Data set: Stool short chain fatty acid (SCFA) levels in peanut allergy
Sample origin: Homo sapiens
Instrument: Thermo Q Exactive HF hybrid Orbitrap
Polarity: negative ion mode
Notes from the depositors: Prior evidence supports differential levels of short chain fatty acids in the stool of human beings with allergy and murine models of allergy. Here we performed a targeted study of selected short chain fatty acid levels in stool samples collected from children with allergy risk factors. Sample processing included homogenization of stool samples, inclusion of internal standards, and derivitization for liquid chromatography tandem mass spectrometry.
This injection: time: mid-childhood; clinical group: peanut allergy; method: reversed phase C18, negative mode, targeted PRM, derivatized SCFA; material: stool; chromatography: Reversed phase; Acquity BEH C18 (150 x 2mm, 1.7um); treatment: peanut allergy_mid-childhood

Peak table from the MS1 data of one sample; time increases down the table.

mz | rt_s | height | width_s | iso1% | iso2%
251.148 | 415 | 1.7e4 | 5 | - | -
194.946 | 415 | 1.2e4 | 5 | - | -
193.050 | 415 | 1.2e4 | 5 | - | -
185.042 | 415 | 1.1e4 | 6 | - | -
463.895 | 415 | 1.8e4 | 2 | - | -
298.887 | 415 | 1.8e4 | 116 | - | -
375.877 | 415 | 1.6e4 | 69 | - | -
283.913 | 415 | 1.4e4 | 37 | - | -
181.015 | 415 | 1.3e4 | 9 | - | -
244.985 | 415 | 2.4e4 | 37 | - | -
196.946 | 415 | 1.8e4 | 3 | - | -
388.891 | 415 | 1.4e4 | 8 | - | -
321.903 | 415 | 1.4e4 | 67 | - | -
215.926 | 415 | 1.3e4 | 18 | - | -
312.935 | 415 | 1.3e4 | 3 | - | -
249.012 | 415 | 2.3e4 | 2 | - | -
396.881 | 415 | 2.2e4 | 2 | - | -
174.996 | 415 | 2.0e4 | 9 | - | -
244.947 | 415 | 1.6e4 | 67 | - | -
224.921 | 415 | 1.6e4 | 50 | - | -
179.902 | 415 | 1.5e4 | 14 | - | -
365.889 | 415 | 1.4e4 | 2 | - | -
239.053 | 415 | 1.4e4 | 11 | - | -
320.903 | 415 | 1.4e4 | 3 | - | -
168.919 | 415 | 1.3e4 | 7 | - | -
173.044 | 415 | 1.1e4 | 2 | - | -
215.009 | 416 | 1.7e4 | 2 | - | -
250.964 | 416 | 1.5e4 | 66 | - | -
350.923 | 416 | 1.4e4 | 3 | - | -
248.887 | 416 | 1.2e4 | 18 | - | -
152.045 | 416 | 1.1e4 | 2 | - | -
160.891 | 416 | 9.1e3 | 1 | - | -
437.848 | 416 | 8.7e3 | 52 | - | -
160.914 | 416 | 2.6e4 | 1 | - | -
241.882 | 416 | 2.4e4 | 63 | - | -
215.104 | 416 | 2.4e4 | 1 | - | -
180.929 | 416 | 1.3e4 | 27 | - | -
366.874 | 416 | 1.1e4 | 10 | - | -
231.123 | 416 | 1.5e4 | 5 | - | -
218.320 | 416 | 1.4e4 | 1 | - | -
284.924 | 416 | 1.4e4 | 47 | - | -
438.874 | 416 | 1.3e4 | 3 | - | -
360.858 | 416 | 1.3e4 | 6 | - | -
399.919 | 416 | 1.2e4 | 26 | - | -
256.895 | 416 | 1.1e4 | 12 | - | -
377.867 | 416 | 1.1e4 | 2 | - | -
328.894 | 417 | 1.9e4 | 18 | - | -
160.914 | 417 | 1.8e4 | 2 | - | -
196.943 | 417 | 1.7e4 | 6 | - | -
165.066 | 417 | 1.2e4 | 3 | - | -
411.893 | 417 | 1.2e4 | 2 | - | -
309.870 | 417 | 1.1e4 | 65 | - | -
264.928 | 417 | 1.0e4 | 8 | - | -
327.973 | 417 | 9.6e3 | 20 | - | -
417.152 | 417 | 8.8e3 | 3 | - | -
272.889 | 417 | 7.3e3 | 5 | - | -
322.065 | 417 | 2.4e4 | 5 | - | -
352.995 | 417 | 1.9e4 | 4 | - | -
269.103 | 417 | 1.8e4 | 24 | - | -
362.902 | 417 | 1.6e4 | 8 | - | -
453.129 | 417 | 1.5e4 | 2 | - | -
197.081 | 417 | 1.4e4 | 6 | - | -
221.902 | 417 | 1.2e4 | 41 | - | -
216.928 | 417 | 1.2e4 | 24 | - | -
154.995 | 417 | 1.1e4 | 11 | - | -
307.890 | 417 | 1.1e4 | 64 | - | -
245.102 | 417 | 1.1e4 | 23 | - | -
239.935 | 417 | 8.7e3 | 61 | - | -
185.915 | 417 | 8.2e3 | 1 | - | -
247.890 | 417 | 7.6e3 | 1 | - | -
159.893 | 417 | 6.5e3 | 12 | - | -
245.046 | 417 | 1.2e4 | 3 | - | -
240.910 | 417 | 1.0e4 | 19 | - | -
403.878 | 417 | 9.4e3 | 7 | - | -
237.956 | 417 | 9.4e3 | 8 | - | -
154.013 | 417 | 9.1e3 | 2 | - | -
495.846 | 417 | 6.9e3 | 2 | - | -
259.909 | 417 | 6.8e3 | 5 | - | -
332.937 | 417 | 1.9e4 | 2 | - | -
216.918 | 417 | 1.2e4 | 24 | - | -
188.932 | 417 | 1.0e4 | 40 | - | -
159.981 | 417 | 9.5e3 | 26 | - | -
334.934 | 417 | 9.4e3 | 2 | - | -
307.856 | 417 | 7.1e3 | 2 | - | -
241.069 | 417 | 7.1e3 | 5 | - | -
385.132 | 417 | 6.8e3 | 3 | - | -
306.961 | 418 | 2.8e4 | 4 | - | -
285.051 | 418 | 1.4e4 | 14 | - | -
286.908 | 418 | 1.1e4 | 11 | - | -
283.085 | 418 | 1.1e4 | 31 | - | -
181.931 | 418 | 9.0e3 | 63 | - | -
235.861 | 418 | 8.9e3 | 25 | - | -
432.864 | 418 | 7.0e3 | 1 | - | -
180.912 | 418 | 6.2e3 | 2 | - | -
430.928 | 418 | 6.1e3 | 4 | - | -
164.045 | 418 | 8.5e3 | 3 | - | -
216.898 | 418 | 1.0e4 | 59 | - | -
175.060 | 418 | 7.9e3 | 23 | - | -
192.066 | 418 | 1.0e4 | 16 | - | -
230.111 | 418 | 9.3e3 | 22 | - | -
169.050 | 418 | 9.0e3 | 29 | - | -
244.960 | 418 | 8.9e3 | 15 | - | -
183.914 | 418 | 7.2e3 | 4 | - | -
269.085 | 419 | 9.0e3 | 19 | - | -
263.889 | 419 | 8.6e3 | 20 | - | -
242.875 | 419 | 7.0e3 | 8 | - | -
208.916 | 419 | 6.0e3 | 3 | - | -
271.118 | 419 | 1.4e4 | 17 | - | -
162.838 | 419 | 1.1e4 | 45 | - | -
243.956 | 419 | 1.1e4 | 65 | - | -
316.093 | 419 | 8.5e3 | 3 | - | -
241.108 | 419 | 7.2e3 | 6 | - | -
411.854 | 419 | 6.1e3 | 4 | - | -
337.889 | 420 | 6.8e3 | 8 | - | -
296.083 | 420 | 6.1e3 | 3 | - | -
249.074 | 420 | 2.3e4 | 27 | - | -
317.061 | 420 | 2.2e4 | 34 | - | -
209.079 | 420 | 1.6e4 | 10 | - | -
238.889 | 420 | 9.2e3 | 21 | - | -
426.848 | 420 | 6.6e3 | 5 | - | -
160.892 | 420 | 6.3e3 | 5 | - | -
160.914 | 420 | 1.3e4 | 3 | - | -
294.985 | 420 | 1.2e4 | 65 | - | -
204.966 | 420 | 7.2e3 | 7 | - | -
168.948 | 420 | 6.9e3 | 5 | - | -
460.857 | 420 | 6.5e3 | 2 | - | -
185.915 | 421 | 7.3e3 | 8 | - | -
398.886 | 421 | 6.5e3 | 11 | - | -
387.876 | 421 | 6.1e3 | 6 | - | -
416.132 | 421 | 7.4e3 | 2 | - | -
265.910 | 421 | 7.4e3 | 8 | - | -
174.914 | 421 | 1.9e4 | 9 | - | -
213.055 | 421 | 9.9e3 | 3 | - | -
169.833 | 421 | 7.9e3 | 60 | - | -
315.863 | 421 | 7.9e3 | 36 | - | -
197.922 | 421 | 7.1e3 | 17 | - | -
250.144 | 421 | 1.0e4 | 63 | - | -
219.949 | 421 | 7.6e3 | 9 | - | -
307.033 | 421 | 6.3e3 | 3 | - | -
209.833 | 422 | 2.1e4 | 60 | - | -
160.914 | 422 | 1.2e4 | 2 | - | -
198.078 | 422 | 9.4e3 | 41 | - | -
392.182 | 422 | 8.3e3 | 2 | - | -
219.862 | 422 | 8.2e3 | 40 | - | -
209.012 | 422 | 6.4e3 | 5 | - | -
255.822 | 422 | 1.3e4 | 63 | - | -
335.099 | 422 | 1.2e4 | 3 | - | -
249.918 | 422 | 8.0e3 | 4 | - | -
474.210 | 422 | 6.0e3 | 2 | - | -
442.148 | 423 | 1.7e4 | 3 | - | -
285.134 | 423 | 6.5e3 | 6 | - | -
247.923 | 423 | 1.9e4 | 67 | - | -
162.019 | 423 | 1.1e4 | 30 | - | -
156.915 | 423 | 9.7e3 | 65 | - | -
166.013 | 423 | 7.7e3 | 10 | - | -
298.083 | 423 | 6.9e3 | 11 | - | -
385.132 | 423 | 6.6e3 | 3 | - | -
296.088 | 423 | 1.2e4 | 3 | - | -
430.928 | 423 | 6.7e3 | 4 | - | -
462.879 | 423 | 6.0e3 | 5 | - | -
319.889 | 424 | 6.5e3 | 12 | - | -
174.997 | 424 | 1.6e4 | 3 | - | -
234.157 | 424 | 8.4e3 | 23 | - | -
235.991 | 424 | 7.4e3 | 4 | - | -
259.909 | 424 | 6.7e3 | 3 | - | -
273.134 | 424 | 7.5e3 | 35 | - | -
297.095 | 424 | 6.9e3 | 4 | - | -
265.927 | 424 | 6.8e3 | 5 | - | -
239.092 | 424 | 6.2e3 | 3 | - | -
236.103 | 425 | 1.2e4 | 31 | - | -
170.832 | 425 | 9.2e3 | 58 | - | -
312.885 | 425 | 8.3e3 | 40 | - | -
385.939 | 425 | 8.3e3 | 29 | - | -
189.870 | 425 | 7.6e3 | 42 | - | -
187.013 | 425 | 7.3e3 | 11 | - | -
432.865 | 425 | 6.9e3 | 24 | - | -
168.948 | 425 | 6.8e3 | 4 | - | -
241.038 | 425 | 9.0e3 | 2 | - | -
265.890 | 425 | 2.1e4 | 66 | - | -
287.044 | 425 | 1.7e4 | 3 | - | -
160.914 | 425 | 1.4e4 | 3 | - | -
392.869 | 425 | 1.2e4 | 26 | - | -
411.893 | 425 | 8.7e3 | 62 | - | -
223.028 | 425 | 8.4e3 | 2 | - | -
322.893 | 425 | 6.3e3 | 2 | - | -
210.949 | 426 | 9.1e3 | 52 | - | -
225.915 | 426 | 7.7e3 | 14 | - | -
426.848 | 426 | 6.7e3 | 2 | - | -
288.858 | 426 | 6.3e3 | 2 | - | -
251.090 | 426 | 6.3e3 | 10 | - | -
226.110 | 426 | 6.1e3 | 3 | - | -
174.997 | 426 | 1.1e4 | 5 | - | -
369.861 | 426 | 6.2e3 | 4 | - | -
267.848 | 426 | 1.3e4 | 65 | - | -
277.876 | 427 | 1.3e4 | 67 | - | -
173.045 | 427 | 7.5e3 | 4 | - | -
243.049 | 427 | 7.3e3 | 14 | - | -
433.836 | 427 | 6.4e3 | 3 | - | -
196.921 | 427 | 6.3e3 | 1 | - | -
165.930 | 427 | 7.8e3 | 13 | - | -
